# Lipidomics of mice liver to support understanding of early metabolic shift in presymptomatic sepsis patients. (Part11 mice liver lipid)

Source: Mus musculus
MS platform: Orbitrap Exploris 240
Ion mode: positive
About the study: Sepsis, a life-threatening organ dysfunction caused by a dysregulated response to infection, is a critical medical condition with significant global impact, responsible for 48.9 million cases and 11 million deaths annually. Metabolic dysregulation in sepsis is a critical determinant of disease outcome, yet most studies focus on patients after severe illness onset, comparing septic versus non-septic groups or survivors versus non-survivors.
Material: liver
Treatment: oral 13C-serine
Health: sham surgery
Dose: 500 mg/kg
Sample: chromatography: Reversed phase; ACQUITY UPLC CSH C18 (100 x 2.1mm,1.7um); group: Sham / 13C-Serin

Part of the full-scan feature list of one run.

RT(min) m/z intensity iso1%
16.96 951.778 2.0e5 70
16.96 956.862 1.6e5 68
16.97 873.730 1.8e5 88
17.07 866.817 1.3e5 67
17.21 880.833 4.4e5 61
17.21 885.788 3.1e5 69
17.21 936.895 2.8e5 65
17.21 906.848 1.3e5 65
17.44 908.864 2.8e5 76
17.44 964.926 2.2e5 57
17.44 913.820 2.0e5 59
17.54 922.880 1.4e5 60
17.58 836.957 1.3e5 -
17.66 936.894 1.5e5 81
17.78 1195.125 2.0e5 80
18.01 1263.188 3.3e5 104
18.01 1284.115 1.5e5 96
18.53 798.262 1.3e5 -
18.64 459.362 1.4e5 -
19.14 338.342 2.3e5 -
19.15 549.507 1.3e5 -
19.37 371.240 6.9e5 -
19.49 228.105 9.1e5 -
19.57 665.499 1.4e5 -
19.67 817.609 1.4e5 -
19.83 277.910 1.6e5 -
19.91 243.942 2.5e5 -
19.96 245.100 2.3e5 -
19.97 294.939 2.2e5 -
20.03 372.244 1.6e5 -
20.05 730.534 1.3e5 -
20.26 748.543 1.3e5 -
20.33 721.579 4.1e5 -
20.41 214.090 1.6e5 -
20.59 722.582 2.2e5 24
20.65 216.923 4.9e5 -
20.67 643.485 1.4e5 -
20.71 779.247 1.3e5 -
20.78 685.436 2.2e5 -
20.78 778.582 1.4e5 -
20.86 745.548 1.3e5 -
20.91 345.898 1.7e5 -
20.97 352.898 1.9e5 -
20.97 218.920 1.8e5 -
20.98 420.885 2.7e5 -
20.98 488.873 2.3e5 -
20.98 624.847 1.9e5 -
20.98 556.860 1.9e5 -
20.98 692.835 1.8e5 -
20.98 447.904 1.4e5 -
20.99 304.300 3.7e5 21
20.99 217.105 2.6e5 -
20.99 332.331 2.0e5 -
20.99 569.434 1.7e5 -
20.99 368.425 1.3e5 -
21.00 295.957 4.5e5 -
21.00 408.919 3.9e5 -
21.00 340.932 1.8e5 -
21.00 310.009 1.3e5 -
21.00 760.822 1.3e5 -
21.01 362.926 6.1e5 7
21.01 498.901 5.7e5 10
21.01 272.944 5.2e5 14
21.01 242.121 2.7e5 -
21.01 476.907 2.3e5 21
21.01 346.009 1.7e5 -
21.01 748.857 1.5e5 22
21.02 430.914 9.6e5 6
21.02 566.889 5.3e5 -
21.02 634.876 4.8e5 9
21.02 702.864 4.0e5 17
21.02 395.411 3.5e5 27
21.02 770.851 3.0e5 14
21.02 242.925 2.8e5 -
21.02 304.895 2.6e5 -
21.02 544.894 2.3e5 22
21.02 838.840 2.2e5 -
21.02 446.888 1.9e5 -
21.02 440.870 1.8e5 -
21.02 906.827 1.7e5 -
21.02 279.179 1.4e5 -
21.02 514.875 1.3e5 -
21.02 644.832 1.3e5 -
21.02 650.850 1.3e5 -
21.04 288.922 7.6e5 3
21.04 492.884 2.5e5 -
21.04 628.858 2.3e5 -
21.04 696.846 2.2e5 -
21.04 612.881 2.1e5 26
21.04 680.869 1.9e5 -
21.04 764.833 1.6e5 32
21.04 582.863 1.5e5 -
21.04 356.909 1.4e5 -
21.05 424.897 3.4e5 -
21.05 560.871 2.2e5 -
21.05 220.935 1.8e5 -
21.05 436.871 1.6e5 -
21.05 232.908 1.4e5 -
21.05 572.847 1.3e5 -
21.06 300.895 2.0e5 -
21.06 504.859 1.3e5 -
21.15 806.570 1.6e5 56
21.15 758.569 1.3e5 -
21.17 513.843 1.2e6 -
21.17 379.014 5.3e5 -
21.17 393.066 1.5e5 -
21.23 379.014 3.0e5 -
21.23 513.843 2.1e5 -
21.23 415.212 1.6e5 -
21.23 488.301 1.4e5 -
21.54 758.570 1.9e5 37
21.54 806.570 1.5e5 -
